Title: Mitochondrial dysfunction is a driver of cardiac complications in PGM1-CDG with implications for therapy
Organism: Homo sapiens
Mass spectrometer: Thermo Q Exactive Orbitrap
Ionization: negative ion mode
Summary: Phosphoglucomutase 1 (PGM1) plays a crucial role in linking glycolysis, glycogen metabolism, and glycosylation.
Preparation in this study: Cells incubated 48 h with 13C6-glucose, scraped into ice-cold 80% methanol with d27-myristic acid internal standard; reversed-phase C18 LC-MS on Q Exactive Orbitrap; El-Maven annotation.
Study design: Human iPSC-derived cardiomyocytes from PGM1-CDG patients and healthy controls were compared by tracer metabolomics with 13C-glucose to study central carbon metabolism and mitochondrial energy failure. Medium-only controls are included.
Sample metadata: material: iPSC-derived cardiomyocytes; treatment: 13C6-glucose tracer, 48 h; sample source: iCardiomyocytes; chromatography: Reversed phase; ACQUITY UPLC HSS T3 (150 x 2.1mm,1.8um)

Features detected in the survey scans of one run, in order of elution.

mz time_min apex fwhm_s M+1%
141.017 17.55 1.0e7 6 -
121.030 17.55 2.9e6 8 -
132.923 17.56 3.5e6 8 -
144.067 17.56 3.2e6 22 6
193.026 17.59 1.2e6 11 -
119.035 17.60 4.2e6 6 -
170.082 17.60 3.2e6 6 -
130.944 17.62 1.3e7 4 -
165.019 17.62 1.9e6 22 10
289.067 17.62 1.9e6 19 -
286.129 17.62 1.4e6 46 15
116.927 17.62 5.8e5 4 -
141.017 17.65 9.2e6 8 -
481.977 17.65 1.2e6 30 12
191.020 17.69 4.0e6 3 -
325.064 17.69 1.4e6 22 -
119.035 17.70 4.7e6 12 -
309.103 17.70 1.6e6 19 -
194.030 17.70 7.6e5 32 -
307.096 17.71 4.2e6 20 -
285.072 17.71 2.1e6 19 22
195.033 17.71 8.1e5 29 -
116.929 17.72 1.7e7 8 -
303.083 17.72 1.5e7 20 23
305.089 17.72 8.4e6 19 -
306.093 17.72 3.8e6 19 -
308.099 17.72 2.5e6 20 -
287.079 17.72 1.1e6 19 -
310.106 17.72 8.8e5 19 -
327.071 17.72 7.3e5 22 -
289.086 17.72 5.3e5 19 -
288.082 17.72 5.0e5 20 -
403.008 17.73 2.8e6 19 19
407.022 17.73 6.4e5 19 -
401.060 17.73 5.0e5 19 21
405.015 17.74 1.4e6 19 44
193.026 17.76 1.7e6 15 -
192.023 17.77 6.4e5 64 -
521.984 17.78 7.1e5 40 -
196.036 17.78 4.9e5 29 -
141.017 17.80 9.6e6 2 -
116.929 17.84 1.6e7 5 -
87.045 17.87 1.7e7 2 -
212.075 17.88 1.4e7 155 -
141.017 17.88 1.1e7 9 -
193.026 17.88 1.4e6 2 -
167.035 17.92 1.1e7 9 9
193.026 17.92 1.6e6 19 -
130.944 17.93 1.3e7 29 -
119.035 17.93 4.4e6 8 -
157.051 17.93 3.2e6 26 7
139.040 17.93 5.3e5 20 -
113.061 17.93 9.3e5 28 -
170.082 17.96 9.8e6 26 9
487.978 17.96 8.1e5 29 27
482.961 17.97 1.3e6 36 -
130.059 18.00 2.5e6 25 -
119.035 18.01 4.0e6 3 -
211.059 18.08 6.5e5 20 -
87.045 18.09 1.7e7 4 -
141.017 18.10 1.3e7 2 -
133.014 18.10 5.0e6 40 -
175.098 18.10 4.9e6 36 9
142.124 18.10 1.6e6 185 8
128.108 18.10 6.5e5 29 -
156.103 18.13 4.1e6 33 -
141.017 18.18 1.3e7 4 -
159.066 18.18 1.7e6 37 -
119.035 18.19 4.7e6 8 -
274.166 18.19 1.5e6 47 -
116.929 18.26 1.4e7 2 -
286.165 18.26 7.6e5 61 -
510.002 18.27 5.6e5 30 -
116.929 18.29 1.6e7 7 -
303.192 18.29 4.9e5 66 21
193.026 18.30 1.3e6 15 -
200.859 18.30 7.6e5 37 -
505.989 18.31 6.5e6 29 13
116.929 18.34 1.7e7 5 -
130.944 18.34 1.2e7 7 -
119.035 18.34 5.2e6 6 -
511.006 18.38 5.1e6 29 21
532.987 18.41 6.0e5 33 -
230.869 18.41 5.1e5 55 -
191.020 18.42 3.5e6 47 -
154.124 18.42 4.9e5 37 -
130.944 18.44 1.1e7 2 -
527.971 18.44 8.1e5 36 -
130.944 18.47 1.2e7 9 -
141.017 18.55 1.6e7 25 -
137.024 18.55 8.6e5 23 -
119.035 18.59 4.5e6 11 -
116.929 18.62 1.5e7 3 -
129.056 18.62 4.5e6 9 -
99.045 18.62 1.1e6 74 -
240.124 18.66 8.0e5 24 -
116.929 18.68 1.6e7 5 -
159.103 18.69 4.2e6 27 -
171.066 18.69 3.6e6 20 8
87.045 18.69 1.7e7 5 -
